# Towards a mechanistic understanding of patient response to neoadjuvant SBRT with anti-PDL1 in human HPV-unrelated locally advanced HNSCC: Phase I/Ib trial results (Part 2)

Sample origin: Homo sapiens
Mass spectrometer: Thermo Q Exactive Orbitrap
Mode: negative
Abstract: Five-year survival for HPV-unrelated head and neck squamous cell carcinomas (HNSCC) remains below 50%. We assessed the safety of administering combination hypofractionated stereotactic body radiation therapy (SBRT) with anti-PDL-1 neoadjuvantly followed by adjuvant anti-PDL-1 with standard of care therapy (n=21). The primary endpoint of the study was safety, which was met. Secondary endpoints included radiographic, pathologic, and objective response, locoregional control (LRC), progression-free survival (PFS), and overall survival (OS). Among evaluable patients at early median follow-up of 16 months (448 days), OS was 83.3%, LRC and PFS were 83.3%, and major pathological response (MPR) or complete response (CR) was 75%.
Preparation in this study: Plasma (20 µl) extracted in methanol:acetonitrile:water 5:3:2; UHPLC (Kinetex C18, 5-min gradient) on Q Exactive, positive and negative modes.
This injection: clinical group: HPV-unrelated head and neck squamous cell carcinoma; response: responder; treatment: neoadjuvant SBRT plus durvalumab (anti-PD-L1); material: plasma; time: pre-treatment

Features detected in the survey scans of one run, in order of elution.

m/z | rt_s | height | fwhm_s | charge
130.943 | 42 | 1.8e5 | 3 | -
738.708 | 42 | 1.6e5 | 2 | -
348.065 | 42 | 1.6e5 | 2 | -
407.054 | 42 | 1.6e5 | 1 | -
252.046 | 42 | 1.3e5 | 2 | -
718.706 | 42 | 1.3e5 | 1 | -
696.723 | 42 | 1.2e5 | 1 | -
830.740 | 42 | 1.2e5 | 1 | -
320.034 | 42 | 1.2e5 | 3 | -
880.752 | 42 | 1.1e5 | 2 | -
402.037 | 42 | 1.0e5 | 2 | -
143.070 | 42 | 8.9e4 | 3 | -
786.693 | 42 | 7.3e4 | 1 | -
157.086 | 42 | 6.1e4 | 4 | -
489.057 | 42 | 5.8e4 | 1 | -
388.021 | 42 | 4.3e4 | 4 | -
974.680 | 42 | 8.2e4 | 2 | -
171.001 | 42 | 7.9e4 | 2 | -
484.040 | 42 | 4.8e4 | 3 | -
178.972 | 42 | 4.8e4 | 2 | -
554.926 | 42 | 3.0e4 | 2 | -
712.948 | 43 | 1.9e5 | 3 | -
537.017 | 43 | 1.9e5 | 2 | -
605.004 | 43 | 1.8e5 | 2 | -
672.992 | 43 | 1.7e5 | 3 | 1
402.938 | 43 | 1.5e5 | 4 | -
346.937 | 43 | 1.4e5 | 5 | -
510.943 | 43 | 1.3e5 | 3 | -
374.014 | 43 | 1.3e5 | 4 | -
360.953 | 43 | 1.3e5 | 4 | -
496.928 | 43 | 1.3e5 | 4 | -
213.085 | 43 | 1.2e5 | 7 | -
374.969 | 43 | 1.1e5 | 5 | -
538.913 | 43 | 1.0e5 | 4 | -
442.956 | 43 | 9.9e4 | 4 | -
687.007 | 43 | 9.8e4 | 4 | -
578.931 | 43 | 9.7e4 | 4 | -
199.069 | 43 | 9.5e4 | 7 | -
794.952 | 43 | 8.8e4 | 3 | -
278.950 | 43 | 8.6e4 | 5 | -
524.959 | 43 | 8.5e4 | 3 | -
740.979 | 43 | 8.4e4 | 3 | -
292.966 | 43 | 8.4e4 | 5 | -
592.946 | 43 | 8.4e4 | 3 | -
195.991 | 43 | 8.3e4 | 4 | -
646.919 | 43 | 7.8e4 | 3 | -
456.972 | 43 | 7.5e4 | 3 | -
674.888 | 43 | 7.2e4 | 4 | -
456.017 | 43 | 6.4e4 | 1 | -
388.985 | 43 | 6.0e4 | 5 | -
566.944 | 43 | 5.9e4 | 3 | -
617.932 | 43 | 5.7e4 | 4 | -
306.981 | 43 | 5.6e4 | 5 | -
688.904 | 43 | 5.5e4 | 3 | -
404.935 | 43 | 5.4e4 | 3 | -
754.996 | 43 | 5.3e4 | 2 | -
390.919 | 43 | 5.2e4 | 5 | -
862.939 | 43 | 5.0e4 | 3 | -
808.967 | 43 | 4.9e4 | 2 | -
155.001 | 43 | 4.9e4 | 4 | -
538.975 | 43 | 4.8e4 | 2 | -
660.934 | 43 | 4.8e4 | 3 | -
674.949 | 43 | 4.4e4 | 3 | -
466.975 | 43 | 4.4e4 | 2 | -
281.992 | 43 | 4.1e4 | 8 | -
418.951 | 43 | 4.0e4 | 2 | -
756.890 | 43 | 3.6e4 | 3 | -
648.947 | 43 | 3.5e4 | 2 | -
293.012 | 43 | 3.5e4 | 2 | -
349.061 | 43 | 3.4e4 | 4 | -
109.985 | 43 | 3.3e4 | 4 | -
534.964 | 43 | 3.2e4 | 4 | -
292.987 | 43 | 2.6e4 | 5 | -
726.964 | 43 | 1.4e5 | 3 | -
156.990 | 43 | 7.0e4 | 7 | -
716.935 | 43 | 3.5e4 | 2 | -
142.974 | 43 | 9.3e4 | 8 | -
916.909 | 44 | 3.0e4 | 2 | -
728.921 | 44 | 2.8e4 | 2 | -
281.073 | 44 | 2.7e4 | 5 | -
698.932 | 44 | 1.9e5 | 4 | -
766.920 | 44 | 1.1e5 | 4 | -
780.935 | 44 | 8.7e4 | 4 | -
820.892 | 44 | 6.7e4 | 2 | -
834.907 | 44 | 6.6e4 | 3 | -
848.923 | 44 | 5.4e4 | 3 | -
100.998 | 44 | 4.7e4 | 2 | -
130.040 | 44 | 4.5e4 | 4 | -
902.895 | 44 | 3.5e4 | 2 | -
714.907 | 44 | 3.2e4 | 3 | -
308.956 | 44 | 2.1e4 | 5 | -
374.906 | 45 | 1.7e5 | 5 | -
456.910 | 45 | 1.6e5 | 5 | -
752.904 | 45 | 1.3e5 | 4 | -
332.922 | 45 | 1.3e5 | 5 | -
442.894 | 45 | 1.3e5 | 4 | -
414.925 | 45 | 1.2e5 | 3 | -
738.889 | 45 | 1.2e5 | 3 | -
524.897 | 45 | 1.2e5 | 4 | -
482.912 | 45 | 1.2e5 | 4 | -
550.900 | 45 | 1.1e5 | 3 | -
428.940 | 45 | 1.0e5 | 4 | -
510.881 | 45 | 1.0e5 | 3 | -
468.897 | 45 | 1.0e5 | 3 | -
400.909 | 45 | 9.3e4 | 4 | -
592.885 | 45 | 9.3e4 | 5 | -
187.006 | 45 | 9.1e4 | 4 | -
536.884 | 45 | 9.1e4 | 3 | -
564.915 | 45 | 8.9e4 | 4 | -
606.900 | 45 | 8.3e4 | 4 | -
632.903 | 45 | 7.7e4 | 4 | -
618.887 | 45 | 7.4e4 | 3 | -
724.873 | 45 | 7.1e4 | 2 | -
686.875 | 45 | 6.1e4 | 3 | -
578.869 | 45 | 6.1e4 | 3 | -
376.903 | 45 | 5.8e4 | 5 | -
806.876 | 45 | 5.5e4 | 4 | -
700.890 | 45 | 4.8e4 | 4 | -
526.894 | 45 | 4.6e4 | 2 | -
660.873 | 45 | 4.5e4 | 4 | -
646.857 | 45 | 4.0e4 | 4 | -
728.860 | 45 | 3.9e4 | 3 | -
241.092 | 45 | 3.9e4 | 6 | -
768.877 | 45 | 3.5e4 | 2 | -
742.876 | 45 | 3.4e4 | 4 | -
874.864 | 45 | 3.4e4 | 2 | -
754.861 | 45 | 3.4e4 | 3 | -
512.878 | 45 | 3.2e4 | 2 | -
642.909 | 45 | 3.0e4 | 4 | -
888.878 | 45 | 3.0e4 | 2 | -
672.859 | 45 | 2.9e4 | 2 | -
132.056 | 45 | 2.7e4 | 5 | -
417.048 | 45 | 2.6e4 | 4 | -
580.866 | 45 | 2.6e4 | 2 | -
594.882 | 45 | 2.5e4 | 2 | -
254.997 | 45 | 2.1e4 | 3 | -
656.886 | 45 | 1.1e5 | 3 | -
264.934 | 45 | 8.0e4 | 5 | -
604.872 | 45 | 4.8e4 | 4 | -
264.980 | 45 | 4.3e4 | 4 | -
444.891 | 45 | 4.0e4 | 3 | -
288.988 | 45 | 3.4e4 | 6 | -
600.934 | 45 | 2.3e4 | 2 | -
267.058 | 45 | 2.5e4 | 3 | -
858.868 | 45 | 2.2e4 | 2 | -
574.921 | 46 | 4.7e4 | 4 | -
654.906 | 46 | 4.4e4 | 2 | -
172.940 | 46 | 4.3e4 | 6 | -
722.894 | 46 | 3.9e4 | 3 | -
790.881 | 46 | 3.7e4 | 2 | -
324.947 | 46 | 3.7e4 | 3 | -
338.962 | 46 | 3.6e4 | 3 | -
392.934 | 46 | 3.4e4 | 3 | -
830.838 | 46 | 3.4e4 | 2 | -
844.854 | 46 | 3.3e4 | 2 | -
406.950 | 46 | 2.7e4 | 3 | -
201.025 | 46 | 2.3e4 | 5 | -
352.978 | 46 | 2.3e4 | 1 | -
528.913 | 46 | 2.3e4 | 3 | -
626.875 | 46 | 1.4e5 | 3 | -
572.903 | 46 | 1.2e5 | 2 | -
640.890 | 46 | 1.0e5 | 2 | -
708.878 | 46 | 9.7e4 | 2 | -
694.863 | 46 | 9.1e4 | 2 | -
762.850 | 46 | 5.7e4 | 3 | -
776.867 | 46 | 5.5e4 | 3 | -
518.931 | 46 | 5.1e4 | 2 | -
586.919 | 46 | 4.8e4 | 3 | -
242.943 | 46 | 4.8e4 | 4 | -
450.943 | 46 | 4.2e4 | 3 | -
642.849 | 46 | 3.7e4 | 2 | -
284.990 | 46 | 2.7e4 | 4 | -
378.920 | 46 | 2.7e4 | 5 | -
630.861 | 46 | 2.1e4 | 2 | -
778.823 | 46 | 2.0e4 | 2 | -
504.916 | 47 | 1.4e5 | 3 | -
316.984 | 47 | 1.1e5 | 3 | -
128.958 | 47 | 1.1e5 | 8 | -
506.933 | 47 | 1.0e5 | 4 | -
173.103 | 47 | 1.0e5 | 13 | -
346.912 | 47 | 7.6e4 | 2 | -
480.871 | 47 | 7.4e4 | 2 | -
492.916 | 47 | 7.2e4 | 2 | -
217.003 | 47 | 6.7e4 | 4 | -
248.997 | 47 | 5.9e4 | 3 | -
548.858 | 47 | 5.9e4 | 3 | -
574.861 | 47 | 5.8e4 | 1 | -
506.873 | 47 | 5.6e4 | 2 | -
372.914 | 47 | 5.5e4 | 2 | -
181.009 | 47 | 5.4e4 | 4 | -
85.039 | 47 | 5.3e4 | 10 | -
256.959 | 47 | 5.3e4 | 4 | -
360.929 | 47 | 5.3e4 | 3 | -
314.927 | 47 | 5.0e4 | 11 | -
612.897 | 47 | 4.8e4 | 2 | -
414.899 | 47 | 4.7e4 | 2 | -
440.901 | 47 | 4.1e4 | 2 | -
274.972 | 47 | 4.0e4 | 2 | -
386.930 | 47 | 4.0e4 | 2 | -
680.884 | 47 | 3.6e4 | 2 | -
